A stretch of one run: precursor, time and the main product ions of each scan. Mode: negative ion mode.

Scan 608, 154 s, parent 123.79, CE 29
[61.66]=100
[79.15]=28
[79.83]=53
[104.67]=11
[123.87]=86

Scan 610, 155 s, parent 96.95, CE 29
[52.66]=3
[96.68]=100

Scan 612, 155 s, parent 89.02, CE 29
[87.80]=9
[88.75]=100

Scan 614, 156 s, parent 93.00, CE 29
[71.90]=1
[92.76]=100

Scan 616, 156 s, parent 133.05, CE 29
[100.91]=1
[114.90]=3
[132.98]=100

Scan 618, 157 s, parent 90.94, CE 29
[75.90]=1
[89.17]=1
[90.75]=100

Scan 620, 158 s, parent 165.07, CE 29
[73.85]=35
[74.76]=23
[101.86]=55
[120.93]=53
[132.95]=25
[135.97]=45
[136.93]=100
[146.82]=71
[148.99]=50
[165.00]=64

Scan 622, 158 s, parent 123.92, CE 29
[61.69]=100
[79.18]=21
[79.82]=60
[104.80]=5
[123.80]=31

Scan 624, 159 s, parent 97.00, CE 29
[52.70]=4
[96.71]=100

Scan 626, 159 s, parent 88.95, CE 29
[70.91]=1
[88.77]=100

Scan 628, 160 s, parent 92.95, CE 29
[60.02]=1
[73.89]=1
[78.87]=1
[92.80]=100

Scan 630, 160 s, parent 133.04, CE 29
[89.04]=1
[101.02]=1
[114.83]=5
[132.96]=100

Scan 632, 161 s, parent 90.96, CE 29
[60.02]=1
[71.98]=1
[90.74]=100

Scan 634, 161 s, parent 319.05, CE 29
[122.98]=3
[137.88]=100
[181.92]=34
[183.06]=9
[184.05]=69
[257.16]=5
[275.04]=7
[301.04]=8

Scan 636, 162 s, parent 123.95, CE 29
[61.77]=100
[78.38]=5
[79.66]=60
[104.84]=4
[123.87]=31

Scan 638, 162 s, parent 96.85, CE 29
[52.77]=3
[96.84]=100

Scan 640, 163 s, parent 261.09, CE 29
[124.92]=40
[125.87]=3
[168.89]=9
[186.98]=100
[188.00]=7

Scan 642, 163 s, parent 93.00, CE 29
[72.88]=1
[92.80]=100

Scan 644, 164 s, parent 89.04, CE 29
[70.93]=1
[88.79]=100

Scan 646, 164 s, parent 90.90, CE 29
[76.89]=1
[90.74]=100

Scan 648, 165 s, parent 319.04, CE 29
[137.89]=100
[181.93]=39
[182.94]=9
[184.09]=71
[256.95]=5
[275.11]=9
[301.18]=6

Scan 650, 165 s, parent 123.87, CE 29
[61.78]=100
[78.81]=5
[79.61]=78
[104.91]=8
[123.90]=25

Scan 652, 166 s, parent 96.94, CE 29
[52.75]=4
[96.66]=100

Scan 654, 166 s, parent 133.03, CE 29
[100.72]=1
[113.97]=1
[114.82]=3
[132.85]=100

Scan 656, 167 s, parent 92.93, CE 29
[73.90]=1
[92.76]=100

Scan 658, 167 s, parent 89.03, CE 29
[59.01]=1
[75.91]=1
[88.74]=100

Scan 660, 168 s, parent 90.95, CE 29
[90.01]=18
[90.79]=100

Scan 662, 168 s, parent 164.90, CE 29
[73.76]=28
[74.76]=26
[101.79]=33
[120.88]=61
[132.92]=31
[136.08]=39
[136.88]=100
[146.91]=47
[148.84]=56
[164.89]=34

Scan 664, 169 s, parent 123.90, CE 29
[61.71]=100
[79.51]=71
[104.82]=5
[123.82]=25

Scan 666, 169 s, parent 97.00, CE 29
[52.65]=3
[96.76]=100

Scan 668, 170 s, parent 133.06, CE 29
[87.96]=1
[88.94]=1
[100.75]=1
[114.67]=4
[132.83]=100

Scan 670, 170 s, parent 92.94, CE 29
[59.94]=1
[60.96]=1
[92.78]=100

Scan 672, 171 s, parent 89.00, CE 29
[70.89]=1
[75.93]=1
[88.76]=100

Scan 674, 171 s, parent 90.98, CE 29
[89.00]=1
[90.88]=100

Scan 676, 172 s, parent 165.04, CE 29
[59.69]=96
[73.64]=33
[74.81]=32
[101.78]=42
[120.85]=75
[132.84]=30
[136.84]=100
[146.82]=66
[148.95]=48
[165.00]=48

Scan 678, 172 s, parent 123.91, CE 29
[61.67]=100
[78.70]=10
[79.52]=74
[104.91]=5
[123.96]=25

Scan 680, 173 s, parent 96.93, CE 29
[52.71]=3
[79.00]=1
[96.65]=100

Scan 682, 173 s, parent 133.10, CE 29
[100.91]=1
[114.89]=6
[132.85]=100

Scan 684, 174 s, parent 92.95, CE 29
[71.89]=1
[72.89]=1
[92.78]=100

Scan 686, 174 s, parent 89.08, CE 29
[87.85]=9
[88.77]=100

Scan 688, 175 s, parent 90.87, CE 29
[71.94]=1
[90.75]=100

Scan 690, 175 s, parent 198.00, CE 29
[180.97]=100
[197.93]=4

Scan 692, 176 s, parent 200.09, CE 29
[181.93]=31
[182.91]=100
[183.87]=4
[200.00]=3

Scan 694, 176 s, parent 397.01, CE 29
[197.93]=100

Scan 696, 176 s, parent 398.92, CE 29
[197.89]=100
[198.92]=57
[199.98]=46

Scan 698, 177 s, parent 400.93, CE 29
[197.92]=39
[198.85]=38
[199.87]=100
[200.88]=36
[269.03]=11

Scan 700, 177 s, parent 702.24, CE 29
[487.29]=30
[519.32]=38
[520.39]=7
[626.39]=68
[627.37]=20
[658.45]=6
[670.32]=100
[671.33]=30
[684.23]=36
[685.29]=11

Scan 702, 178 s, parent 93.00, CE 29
[91.70]=5
[92.67]=100

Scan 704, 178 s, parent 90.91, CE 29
[71.00]=1
[75.98]=1
[88.91]=1
[90.72]=100

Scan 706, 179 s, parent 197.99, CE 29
[180.95]=100
[181.88]=8

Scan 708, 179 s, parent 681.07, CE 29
[357.11]=8
[519.14]=100

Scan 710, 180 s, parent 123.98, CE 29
[61.66]=100
[79.69]=81
[104.78]=12
[123.80]=25

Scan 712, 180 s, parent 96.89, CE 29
[52.68]=4
[96.71]=100

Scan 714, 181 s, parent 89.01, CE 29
[87.76]=8
[88.68]=100

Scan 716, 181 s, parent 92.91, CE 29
[91.96]=12
[92.85]=100

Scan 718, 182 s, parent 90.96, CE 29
[58.98]=1
[76.90]=1
[88.86]=1
[90.72]=100

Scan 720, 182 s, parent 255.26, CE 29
[167.97]=4
[211.96]=27
[213.04]=3
[237.13]=4
[240.01]=100
[241.12]=10
[255.03]=65

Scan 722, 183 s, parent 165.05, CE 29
[73.84]=32
[92.94]=26
[101.84]=33
[120.74]=78
[132.96]=27
[135.98]=34
[136.82]=100
[147.03]=59
[148.75]=59
[164.88]=28

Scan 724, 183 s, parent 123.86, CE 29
[61.72]=100
[79.22]=21
[79.84]=45
[104.84]=4
[123.87]=29

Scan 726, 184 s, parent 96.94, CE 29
[52.58]=3
[96.68]=100

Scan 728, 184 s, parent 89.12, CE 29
[75.92]=1
[88.74]=100

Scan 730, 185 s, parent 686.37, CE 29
[610.44]=4
[654.37]=100
[655.35]=28

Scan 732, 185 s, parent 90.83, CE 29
[75.92]=1
[88.99]=1
[90.69]=100

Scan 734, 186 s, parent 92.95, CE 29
[71.96]=1
[73.95]=1
[92.80]=100

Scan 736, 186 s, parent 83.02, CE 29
[82.78]=100

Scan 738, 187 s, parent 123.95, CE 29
[59.80]=3
[61.66]=100
[79.64]=88
[104.86]=9
[123.83]=31

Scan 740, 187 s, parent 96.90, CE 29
[52.77]=4
[96.65]=100

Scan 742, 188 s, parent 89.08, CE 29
[87.84]=10
[88.88]=100

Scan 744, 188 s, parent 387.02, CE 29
[118.95]=4
[142.92]=13
[158.95]=6
[160.87]=100
[178.86]=53
[189.14]=4
[207.15]=54
[216.02]=3
[224.89]=46
[369.19]=7

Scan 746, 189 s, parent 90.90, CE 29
[70.88]=1
[72.94]=1
[76.92]=1
[90.78]=100

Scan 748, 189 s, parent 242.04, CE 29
[224.89]=100
[225.91]=4

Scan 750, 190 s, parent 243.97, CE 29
[226.72]=100
[227.82]=4

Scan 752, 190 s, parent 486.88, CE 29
[225.03]=5
[227.07]=4
[241.98]=100
[243.07]=13
[243.96]=85
[378.07]=3

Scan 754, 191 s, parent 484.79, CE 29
[224.91]=5
[241.89]=100
[366.04]=4
[375.93]=5

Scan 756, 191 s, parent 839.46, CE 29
[682.23]=5
[747.41]=15
[748.35]=7
[779.38]=89
[780.46]=28
[789.48]=9
[807.47]=100
[808.54]=36
[821.38]=29
[822.39]=9

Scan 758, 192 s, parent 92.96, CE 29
[91.66]=7
[92.73]=100

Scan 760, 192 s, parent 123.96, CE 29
[61.72]=100
[79.60]=91
[90.81]=4
[103.94]=3
[104.75]=8
[123.85]=35

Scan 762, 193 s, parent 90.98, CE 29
[72.98]=1
[90.71]=100

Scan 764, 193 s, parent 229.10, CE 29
[114.64]=3
[115.87]=7
[129.91]=59
[130.89]=4
[184.94]=100
[186.07]=9
[211.06]=3

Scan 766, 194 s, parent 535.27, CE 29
[503.16]=100
[504.27]=17
[517.19]=8

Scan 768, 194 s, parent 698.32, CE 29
[666.43]=100
[667.40]=27

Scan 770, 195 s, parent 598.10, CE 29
[535.26]=100
[536.25]=9

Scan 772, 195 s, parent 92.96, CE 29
[61.98]=1
[92.76]=100

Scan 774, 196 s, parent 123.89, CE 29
[61.80]=100
[79.64]=63
[104.93]=4
[123.82]=34

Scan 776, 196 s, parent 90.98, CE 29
[74.90]=1
[76.94]=1
[90.71]=100

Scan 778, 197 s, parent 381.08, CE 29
[130.85]=3
[160.91]=5
[248.94]=100
[250.09]=3

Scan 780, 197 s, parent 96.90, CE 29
[52.68]=3
[96.74]=100

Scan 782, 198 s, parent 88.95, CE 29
[87.65]=12
[88.67]=100

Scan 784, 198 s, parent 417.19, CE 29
[125.02]=10
[173.05]=87
[174.09]=4
[187.10]=98
[188.02]=8
[246.99]=89
[248.03]=9
[261.02]=100
[262.13]=14
[399.26]=4

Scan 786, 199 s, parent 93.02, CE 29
[73.94]=1
[92.78]=100

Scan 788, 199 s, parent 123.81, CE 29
[59.71]=6
[61.77]=100
[79.11]=26
[79.74]=61
[104.90]=5
[123.85]=39

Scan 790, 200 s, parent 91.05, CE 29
[71.92]=1
[90.72]=100

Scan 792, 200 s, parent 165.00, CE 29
[74.82]=21
[100.90]=23
[101.80]=34
[120.89]=45
[132.89]=32
[135.96]=30
[136.89]=100
[146.95]=49
[148.91]=37
[164.91]=26

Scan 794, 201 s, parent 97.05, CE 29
[52.73]=3
[96.70]=100

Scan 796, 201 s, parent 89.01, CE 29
[87.91]=12
[88.76]=100

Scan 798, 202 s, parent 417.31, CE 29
[124.92]=12
[173.00]=81
[174.06]=7
[187.02]=93
[188.15]=8
[247.06]=95
[248.10]=9
[261.00]=100
[262.16]=12

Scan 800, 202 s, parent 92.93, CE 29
[60.93]=1
[71.91]=1
[72.89]=1
[92.81]=100

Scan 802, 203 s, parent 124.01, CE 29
[61.80]=100
[78.80]=4
[79.64]=65
[104.90]=6
[123.92]=41

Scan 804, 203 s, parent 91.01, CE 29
[75.87]=1
[89.09]=1
[90.74]=100

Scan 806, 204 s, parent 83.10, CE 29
[81.91]=2
[82.77]=100

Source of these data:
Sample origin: Nicotiana tabacum
Material: leaf
Method: LC-MS negative ion mode, Thermo LTQ
Strain: White Burley
Title: M-CMV infected Nicotiana tabacum
